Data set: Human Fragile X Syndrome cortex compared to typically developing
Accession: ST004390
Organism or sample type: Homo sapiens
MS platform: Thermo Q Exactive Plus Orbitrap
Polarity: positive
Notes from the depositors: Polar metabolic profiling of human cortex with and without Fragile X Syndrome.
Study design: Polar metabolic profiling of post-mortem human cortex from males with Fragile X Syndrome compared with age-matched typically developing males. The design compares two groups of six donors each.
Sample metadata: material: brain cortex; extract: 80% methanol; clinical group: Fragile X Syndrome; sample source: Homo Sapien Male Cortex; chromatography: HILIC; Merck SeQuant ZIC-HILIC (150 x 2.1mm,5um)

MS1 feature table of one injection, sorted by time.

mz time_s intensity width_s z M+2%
380.131 588 1.4e5 17 - -
128.071 588 1.2e5 58 - -
237.090 590 2.7e5 23 - -
710.506 590 2.5e5 40 - -
592.933 590 2.1e5 23 - -
828.589 590 1.5e5 33 - -
200.184 590 1.3e5 149 - -
161.128 590 9.4e4 27 - -
679.065 591 2.7e5 7 - -
198.076 591 1.8e5 17 - -
234.110 591 1.2e5 19 - -
160.043 591 1.2e5 17 - -
357.055 591 9.0e4 20 - -
621.694 593 3.7e5 19 - -
679.209 593 2.3e5 10 - -
224.073 593 2.1e5 19 - -
151.097 593 1.3e5 50 - -
767.006 593 1.2e5 10 - -
376.971 593 1.1e5 20 - -
132.089 593 8.8e4 55 - -
324.059 594 3.2e5 20 - -
447.067 594 2.5e5 17 - -
273.037 594 2.4e5 21 - -
664.874 594 1.5e5 14 - -
285.121 594 1.4e5 24 - -
223.084 594 1.3e5 17 - -
278.994 596 2.7e5 23 - -
621.067 596 2.7e5 24 - -
261.030 596 9.6e4 13 - -
440.997 596 9.4e4 11 - -
828.088 597 5.1e5 16 - -
828.254 597 2.6e5 41 - -
219.005 597 2.1e5 20 - -
122.027 597 2.1e5 17 - -
766.545 597 1.7e5 29 - -
280.990 597 1.2e5 17 - -
228.232 598 1.8e5 186 - -
179.048 598 1.7e5 24 - -
237.016 598 1.3e5 9 - -
89.060 598 8.8e4 43 - -
262.139 600 1.3e5 26 - -
710.363 601 5.0e5 13 - -
508.003 601 4.4e5 20 - -
191.066 601 3.7e5 16 - -
205.082 601 3.5e5 13 - -
304.161 601 3.5e5 16 - -
830.506 601 3.0e5 9 - -
198.097 601 2.2e5 10 - -
310.087 601 2.2e5 49 - -
276.155 601 1.2e5 16 - -
101.060 601 9.7e4 59 - -
313.029 601 9.7e4 11 - -
827.920 603 3.0e5 20 2 -
158.027 603 2.5e5 13 - -
359.084 603 1.7e5 16 - -
348.070 603 1.6e5 21 - -
124.059 603 1.4e5 146 - -
171.100 603 1.2e5 36 - -
405.161 603 1.2e5 11 - -
621.443 604 5.5e5 39 - -
116.107 604 2.2e5 43 - -
383.115 604 2.0e5 9 - -
148.097 604 1.6e5 30 - -
244.079 604 1.4e5 10 - -
111.044 604 1.4e5 39 - -
405.009 604 1.3e5 16 - -
383.103 604 1.3e5 11 - -
274.014 606 3.5e5 14 - -
709.647 606 3.0e5 53 - -
830.671 606 2.5e5 13 - -
237.164 606 1.5e5 153 - -
334.124 606 1.3e5 11 - -
206.048 606 1.3e5 16 - -
244.066 607 3.7e5 21 - -
712.436 607 2.7e5 7 - -
679.209 607 2.3e5 9 - -
98.097 607 2.0e5 156 - -
294.112 608 3.9e5 19 - -
234.077 608 2.4e5 14 - -
122.071 608 2.0e5 50 - -
301.017 608 1.9e5 20 - -
281.030 608 1.6e5 11 - -
95.061 608 9.7e4 11 - -
205.118 610 5.8e5 17 - -
104.141 610 5.5e5 13 - -
712.364 610 2.3e5 11 - -
621.693 610 2.1e5 17 - -
235.129 610 1.9e5 14 - -
346.125 610 1.6e5 36 - -
398.993 610 1.6e5 16 - -
592.933 610 1.1e5 10 - -
130.086 611 1.3e5 13 - -
152.057 613 4.6e5 23 - -
104.142 613 4.2e5 7 - -
712.078 613 2.7e5 9 - -
475.203 613 1.1e5 11 - -
265.112 614 3.9e5 40 - -
408.161 614 2.5e5 19 - -
712.293 614 2.1e5 13 - -
104.090 614 1.9e5 30 - -
766.775 614 1.9e5 35 - -
621.819 614 1.6e5 24 - -
104.128 614 1.6e5 19 - -
84.081 614 1.3e5 7 - -
107.050 614 1.2e5 77 - -
269.211 614 1.0e5 77 - -
664.673 616 2.6e5 26 - -
711.861 616 2.4e5 10 - -
298.052 616 1.7e5 23 - -
386.047 616 1.7e5 13 - -
375.114 616 1.6e5 23 - -
304.025 616 1.1e5 24 - -
212.212 616 9.5e4 80 - -
766.850 617 2.2e5 13 - -
766.543 617 1.9e5 11 - -
633.175 617 1.2e5 17 - -
70.130 617 7.4e4 9 - -
830.587 618 2.5e5 11 - -
242.642 620 3.6e5 22 - -
269.077 620 2.9e5 17 - -
664.805 620 2.4e5 6 - -
136.039 620 1.1e5 14 - -
158.045 621 4.4e5 17 - -
621.067 621 2.6e5 10 - -
711.934 621 2.4e5 19 - -
241.082 621 2.3e5 20 - -
182.084 621 1.1e5 33 - -
131.118 621 1.0e5 70 - -
128.071 621 9.9e4 84 - -
449.077 623 3.5e5 20 - -
175.144 624 4.2e5 19 - -
766.622 624 1.7e5 7 - -
150.027 624 9.4e4 84 - -
245.077 624 9.0e4 9 - -
182.165 626 1.4e5 84 - -
101.060 626 1.1e5 66 - -
299.085 627 1.2e5 16 - -
128.107 627 8.3e4 64 - -
243.144 627 7.0e4 19 - -
167.154 627 6.4e4 61 - -
298.187 628 4.4e5 17 1 17
94.066 628 1.2e5 26 - -
370.073 628 1.0e5 13 - -
159.149 628 9.7e4 68 - -
111.044 628 9.1e4 64 - -
159.100 630 6.9e4 55 - -
291.082 631 1.2e5 13 - -
395.123 631 1.2e5 19 - -
244.081 633 1.4e5 17 - -
239.149 633 1.1e5 76 - -
352.135 633 1.0e5 12 - -
107.071 633 8.1e4 61 - -
109.101 633 5.8e4 16 - -
137.046 634 5.3e5 16 - -
90.055 634 4.8e5 13 - -
129.066 634 2.5e5 6 - -
144.066 634 2.5e5 20 - -
284.074 634 1.3e5 16 - -
307.150 634 9.5e4 17 - -
432.368 634 9.2e4 26 - -
183.186 634 9.2e4 22 - -
96.045 634 7.2e4 48 - -
323.145 636 1.4e5 16 - -
205.086 636 8.8e4 71 - -
290.146 636 8.5e4 13 - -
281.171 636 7.4e4 13 - -
118.123 636 6.3e4 57 - -
304.161 637 1.5e5 16 - -
138.055 637 5.2e4 19 - -
664.607 639 1.6e5 20 - -
102.128 639 1.3e5 86 - -
172.116 639 8.8e4 60 - -
117.103 639 6.7e4 53 - -
261.037 640 5.8e5 23 - -
188.176 640 3.2e5 41 - -
212.085 640 7.7e4 55 - -
874.574 640 7.3e4 16 - -
213.094 640 5.2e4 29 - -
355.019 642 4.0e5 19 - -
283.019 642 1.6e5 30 - -
225.131 642 1.4e5 81 - -
118.065 642 9.0e4 70 - -
618.074 642 7.6e4 9 - -
81.045 642 5.1e4 9 - -
122.089 643 8.7e4 22 - -
377.001 643 8.6e4 17 - -
274.176 643 5.2e4 12 - -
260.197 644 1.3e5 19 - -
636.145 644 8.5e4 15 - -
308.082 644 7.3e4 13 - -
212.105 644 5.9e4 22 - -
286.958 644 5.8e4 47 - -
193.122 644 4.6e4 10 - -
241.180 646 5.9e4 35 - -
114.128 647 6.5e4 42 - -
158.083 647 6.1e4 41 - -
146.165 649 2.6e5 34 - -
232.165 649 1.2e5 16 - -
112.095 649 8.7e4 68 - -
124.087 649 7.6e4 67 - -
156.158 649 6.9e4 53 - -
635.142 650 3.2e5 19 - -
76.076 650 3.1e5 26 - -
238.038 650 1.9e5 18 - -
248.076 650 1.3e5 18 - -
125.038 650 1.1e5 74 - -
330.073 650 9.0e4 60 - -
271.143 650 9.0e4 28 - -
250.051 650 8.4e4 35 - -
373.322 650 6.9e4 64 - -
766.775 650 6.3e4 9 - -
263.087 653 3.8e5 19 - -
712.222 653 1.1e5 32 - -
285.069 653 1.1e5 22 - -
158.165 653 7.9e4 64 - -
156.102 653 4.8e4 26 - -
113.060 653 4.4e4 13 - -
109.076 653 4.1e4 12 - -
369.224 655 1.2e5 16 - -
375.224 655 8.5e4 16 - -
241.155 655 6.5e4 51 - -
129.066 655 4.5e4 16 - -
80.050 656 9.9e4 73 - -
556.138 656 9.1e4 13 - -
280.162 656 8.7e4 68 - -
142.086 656 5.5e4 22 - -
161.096 656 5.1e4 28 - -
136.084 656 4.9e4 22 - -
203.007 658 1.6e5 121 - -
129.102 658 1.3e5 74 - -
271.054 658 1.2e5 19 - -
188.116 658 1.2e5 18 - -
664.607 658 1.1e5 18 - -
83.015 658 7.1e4 55 - -
256.263 658 4.5e4 7 - -
428.275 659 7.3e4 53 - -
284.961 659 6.9e4 60 - -
245.077 659 6.3e4 13 - -
148.097 659 5.6e4 13 - -
219.170 661 3.3e5 18 - -
120.102 661 7.8e4 60 - -
123.081 661 4.2e4 12 - -
249.072 662 3.8e5 18 - -
146.980 662 1.5e5 74 - -
339.264 662 8.0e4 44 - -
144.102 662 7.7e4 20 - -
130.123 662 7.2e4 22 - -
125.108 662 5.2e4 39 - -
220.925 663 5.0e4 19 - -
114.055 663 4.5e4 12 - -
179.126 665 7.4e4 64 - -
95.086 665 6.0e4 44 - -
934.941 666 1.1e5 10 - -
164.128 666 7.4e4 57 - -
711.793 666 6.4e4 16 - -
142.123 666 5.2e4 41 - -
212.106 666 4.9e4 19 - -
284.197 668 2.0e5 53 - -
987.466 668 1.6e5 16 - -
152.057 668 1.4e5 29 - -
466.014 668 1.3e5 23 - -
884.367 668 1.2e5 23 - -
883.891 668 9.2e4 9 - -
933.335 668 8.4e4 10 - -
212.087 668 6.5e4 9 - -
659.593 668 6.1e4 15 - -
277.199 668 4.8e4 20 - -
884.524 669 3.3e5 23 - -
840.349 669 1.9e5 9 - -
295.059 669 1.4e5 16 - -
659.748 669 7.1e4 16 - -
111.056 669 5.2e4 42 - -
884.947 671 2.2e5 26 - -
840.399 671 1.4e5 22 - -
989.173 671 1.0e5 18 - -
884.736 672 5.0e5 15 - -
884.577 672 4.7e5 22 - -
840.600 672 2.3e5 13 - -
840.500 672 2.1e5 7 - -
840.300 672 1.9e5 12 - -
800.477 672 1.3e5 19 - -
987.526 672 1.3e5 13 - -
800.667 672 9.5e4 12 - -
934.888 672 9.2e4 7 - -
800.425 672 8.7e4 13 - -
935.718 672 8.2e4 15 - -
987.289 672 8.0e4 12 - -
989.527 672 7.9e4 10 - -
171.138 672 7.3e4 61 - -
933.997 674 6.0e5 23 1 -
884.682 674 5.7e5 13 - -
988.408 674 5.3e5 15 - -
884.630 674 4.8e5 20 - -
988.938 674 4.4e5 20 - -
934.109 674 2.7e5 16 - -
932.830 674 2.7e5 10 - -
840.649 674 1.6e5 18 - -
627.201 674 1.5e5 16 - -
202.997 674 1.1e5 19 - -
142.939 674 9.2e4 19 - -
989.233 674 8.6e4 9 - -
193.134 674 6.0e4 47 - -
988.879 675 5.5e5 22 - -
933.553 675 5.1e5 23 2 -
884.788 675 3.3e5 23 - -
884.841 675 3.2e5 25 - -
884.893 675 2.6e5 28 1 -
989.056 675 2.2e5 12 - -
934.221 675 1.8e5 13 1 -
991.294 675 1.1e5 6 - -
279.093 675 1.1e5 64 - -
883.629 675 1.1e5 18 - -
985.878 675 8.8e4 13 - -
885.944 675 8.5e4 12 - -
931.329 675 7.4e4 20 - -
193.122 675 4.7e4 7 - -
988.820 677 5.9e5 22 - -
215.154 677 4.5e5 7 - -
932.940 677 2.2e5 16 2 -
885.051 677 1.8e5 23 - -
464.081 677 1.3e5 18 - -
800.383 677 1.1e5 10 - -
97.992 677 1.1e5 73 - -
989.114 677 1.1e5 23 - -
931.276 677 9.8e4 18 - -
990.760 677 7.5e4 15 - -
324.217 677 7.4e4 67 - -
434.985 677 7.4e4 20 - -
931.552 677 7.1e4 10 - -
215.016 677 6.8e4 15 - -
164.921 677 6.3e4 16 - -
839.702 677 5.9e4 10 - -
931.494 677 5.7e4 9 - -
933.498 678 3.4e5 25 3 -
988.997 678 2.7e5 15 1 -
840.549 678 2.3e5 18 - -
840.450 678 2.0e5 19 - -
885.000 678 2.0e5 9 - -
883.786 678 1.4e5 22 - -
932.719 678 1.4e5 22 3 -
987.820 678 1.1e5 26 - -
935.165 678 7.5e4 16 - -
988.349 680 3.2e5 23 - -
884.420 680 1.7e5 22 - -
987.876 680 1.1e5 16 - -
112.087 680 9.5e4 31 - -
987.998 680 7.5e4 12 - -
113.060 680 4.1e4 18 - -
932.887 681 2.3e5 15 - -
885.104 681 1.3e5 9 - -
130.086 681 1.2e5 20 - -
989.820 681 1.1e5 16 - -
95.061 681 1.1e5 68 - -
885.788 681 8.2e4 22 - -
987.408 681 7.9e4 15 - -
884.471 682 2.5e5 15 - -
988.054 682 1.1e5 9 - -
714.559 682 1.1e5 18 3 -
100.025 682 6.0e4 45 - -
932.663 684 1.3e5 29 - -
934.276 684 1.1e5 23 - -
606.085 684 8.7e4 18 - -
932.774 685 1.8e5 19 - -
883.684 685 1.5e5 18 - -
714.641 685 1.3e5 22 - -
987.759 685 1.3e5 6 - -
883.896 685 8.0e4 9 - -
714.728 687 1.5e5 7 - -
124.041 687 9.8e4 79 - -
128.954 687 9.0e4 18 - -
714.810 688 1.6e5 12 - -
191.139 690 1.9e5 13 - -
115.087 691 4.8e5 22 - -
876.898 691 3.0e5 12 - -
670.629 691 2.7e5 10 - -
690.679 691 2.2e5 7 - -
712.700 693 5.9e5 9 - -
735.528 693 5.0e5 12 - -
670.836 693 4.4e5 22 - -
670.895 693 4.1e5 19 - -
691.042 693 4.0e5 23 - -
670.924 693 3.7e5 16 - -
651.612 693 3.6e5 17 - -
735.464 693 3.5e5 12 - -
735.626 693 3.2e5 25 - -
690.921 693 3.0e5 15 3 -
814.192 693 2.7e5 12 - -
991.055 693 2.2e5 10 - -
670.807 694 5.9e5 10 - -
651.526 694 5.3e5 4 - -
651.726 694 3.8e5 19 - -
670.983 694 3.2e5 12 - -
651.496 694 3.1e5 12 - -
786.461 694 2.8e5 17 - -
760.113 694 2.7e5 9 - -
670.570 694 2.7e5 9 - -
844.457 694 2.6e5 6 - -
876.781 694 1.9e5 12 - -
670.777 696 5.7e5 10 - -
712.606 696 4.5e5 17 - -
